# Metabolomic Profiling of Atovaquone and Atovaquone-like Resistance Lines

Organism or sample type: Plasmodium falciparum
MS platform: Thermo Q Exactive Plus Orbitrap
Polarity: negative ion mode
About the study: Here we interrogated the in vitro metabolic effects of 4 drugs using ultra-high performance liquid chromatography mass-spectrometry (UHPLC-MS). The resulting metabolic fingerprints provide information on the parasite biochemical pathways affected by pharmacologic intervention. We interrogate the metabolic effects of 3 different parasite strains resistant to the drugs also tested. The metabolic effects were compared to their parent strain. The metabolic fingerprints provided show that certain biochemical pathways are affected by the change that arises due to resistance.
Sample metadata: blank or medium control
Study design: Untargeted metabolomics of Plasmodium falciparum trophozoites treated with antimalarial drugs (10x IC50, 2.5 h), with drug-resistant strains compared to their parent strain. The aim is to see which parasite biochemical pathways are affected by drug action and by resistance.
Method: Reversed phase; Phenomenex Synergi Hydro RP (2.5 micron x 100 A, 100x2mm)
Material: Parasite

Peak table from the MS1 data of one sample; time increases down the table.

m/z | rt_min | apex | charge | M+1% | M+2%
195.064 | 14.25 | 6.8e4 | - | - | -
313.163 | 14.25 | 5.9e4 | - | - | -
128.080 | 14.25 | 5.3e4 | - | - | -
217.072 | 14.26 | 2.2e5 | - | - | -
199.061 | 14.26 | 6.0e4 | - | - | -
188.093 | 14.29 | 1.2e5 | - | - | -
264.137 | 14.30 | 1.2e5 | - | - | -
377.294 | 14.30 | 7.8e4 | - | - | -
262.121 | 14.30 | 7.2e4 | - | - | -
275.150 | 14.32 | 6.0e4 | - | - | -
187.061 | 14.33 | 2.0e5 | - | - | -
224.129 | 14.33 | 1.6e5 | - | - | -
168.103 | 14.33 | 1.4e5 | - | - | -
141.056 | 14.33 | 1.2e5 | - | - | -
159.939 | 14.33 | 9.3e4 | - | - | -
270.135 | 14.35 | 7.6e4 | - | - | -
183.066 | 14.35 | 6.1e4 | - | - | -
183.064 | 14.35 | 5.9e4 | - | - | -
369.276 | 14.35 | 5.7e4 | - | - | -
300.182 | 14.36 | 1.4e5 | 1 | 24 | -
226.108 | 14.36 | 9.1e4 | - | - | -
256.228 | 14.36 | 5.1e4 | - | - | -
387.323 | 14.36 | 4.9e4 | - | - | -
286.166 | 14.37 | 1.3e5 | - | - | -
469.208 | 14.38 | 2.8e5 | 1 | 21 | -
169.062 | 14.38 | 1.3e5 | - | - | -
349.106 | 14.38 | 1.3e5 | - | - | -
357.239 | 14.38 | 8.1e4 | - | - | -
413.182 | 14.38 | 7.4e4 | - | - | -
357.086 | 14.38 | 7.1e4 | - | - | -
351.103 | 14.38 | 5.6e4 | - | - | -
398.171 | 14.38 | 5.1e4 | - | - | -
453.213 | 14.39 | 3.3e5 | 1 | 24 | -
399.166 | 14.39 | 1.6e5 | 1 | 27 | -
149.061 | 14.39 | 1.4e5 | - | - | -
399.202 | 14.39 | 1.2e5 | - | - | -
441.213 | 14.39 | 8.0e4 | - | - | -
314.234 | 14.39 | 7.5e4 | - | - | -
467.190 | 14.39 | 7.3e4 | - | - | -
526.338 | 14.39 | 6.9e4 | - | - | -
337.147 | 14.39 | 6.0e4 | - | - | -
344.135 | 14.39 | 5.3e4 | - | - | -
415.197 | 14.39 | 4.9e4 | - | - | -
138.020 | 14.40 | 2.4e5 | - | - | -
323.131 | 14.40 | 2.3e5 | 1 | 19 | -
471.223 | 14.40 | 2.1e5 | 1 | 23 | -
387.166 | 14.40 | 2.0e5 | 1 | 20 | -
209.138 | 14.40 | 1.8e5 | - | - | -
379.137 | 14.40 | 1.0e5 | - | - | -
203.033 | 14.40 | 8.6e4 | - | - | -
322.134 | 14.40 | 7.6e4 | - | - | -
515.144 | 14.40 | 6.0e4 | - | - | -
470.239 | 14.40 | 6.0e4 | - | - | -
371.171 | 14.40 | 5.9e4 | - | - | -
483.223 | 14.40 | 5.5e4 | - | - | -
157.106 | 14.40 | 5.3e4 | - | - | -
336.112 | 14.41 | 3.5e5 | - | - | -
655.297 | 14.41 | 2.9e5 | 1 | 41 | -
602.265 | 14.41 | 1.9e5 | - | - | -
179.471 | 14.41 | 1.8e5 | - | - | -
361.133 | 14.41 | 1.5e5 | - | - | -
123.009 | 14.41 | 1.3e5 | - | - | -
395.102 | 14.41 | 9.7e4 | - | - | -
219.087 | 14.41 | 8.0e4 | - | - | -
284.150 | 14.41 | 7.3e4 | - | - | -
473.096 | 14.41 | 6.3e4 | - | - | -
240.160 | 14.41 | 5.6e4 | - | - | -
397.060 | 14.42 | 1.4e5 | - | - | -
429.213 | 14.42 | 1.1e5 | - | - | -
410.182 | 14.42 | 9.8e4 | - | - | -
164.035 | 14.42 | 7.8e4 | - | - | -
397.167 | 14.43 | 2.1e5 | - | - | -
288.145 | 14.43 | 5.9e4 | - | - | -
473.239 | 14.44 | 1.6e5 | 1 | 28 | -
169.087 | 14.45 | 2.4e5 | - | - | -
400.270 | 14.45 | 9.1e4 | - | - | -
264.131 | 14.46 | 2.0e5 | - | - | -
302.161 | 14.46 | 1.7e5 | - | - | -
368.244 | 14.46 | 1.4e5 | - | - | -
167.071 | 14.46 | 8.7e4 | - | - | -
376.251 | 14.46 | 5.3e4 | - | - | -
540.281 | 14.46 | 5.0e4 | - | - | -
323.109 | 14.47 | 3.5e5 | - | - | -
465.230 | 14.47 | 3.0e5 | - | - | -
246.120 | 14.47 | 1.3e5 | - | - | -
204.113 | 14.47 | 8.9e4 | - | - | -
464.233 | 14.47 | 7.8e4 | - | - | -
501.427 | 14.47 | 6.3e4 | - | - | -
284.114 | 14.47 | 5.7e4 | - | - | -
346.224 | 14.47 | 5.6e4 | - | - | -
113.097 | 14.47 | 5.2e4 | - | - | -
351.140 | 14.47 | 5.2e4 | - | - | -
159.083 | 14.48 | 3.3e5 | 1 | 14 | -
247.116 | 14.48 | 2.5e5 | - | - | -
195.079 | 14.48 | 1.7e5 | - | - | -
343.099 | 14.48 | 1.1e5 | - | - | -
399.095 | 14.48 | 1.1e5 | - | - | -
217.125 | 14.48 | 1.0e5 | - | - | -
199.097 | 14.48 | 9.8e4 | - | - | -
248.116 | 14.48 | 9.0e4 | - | - | -
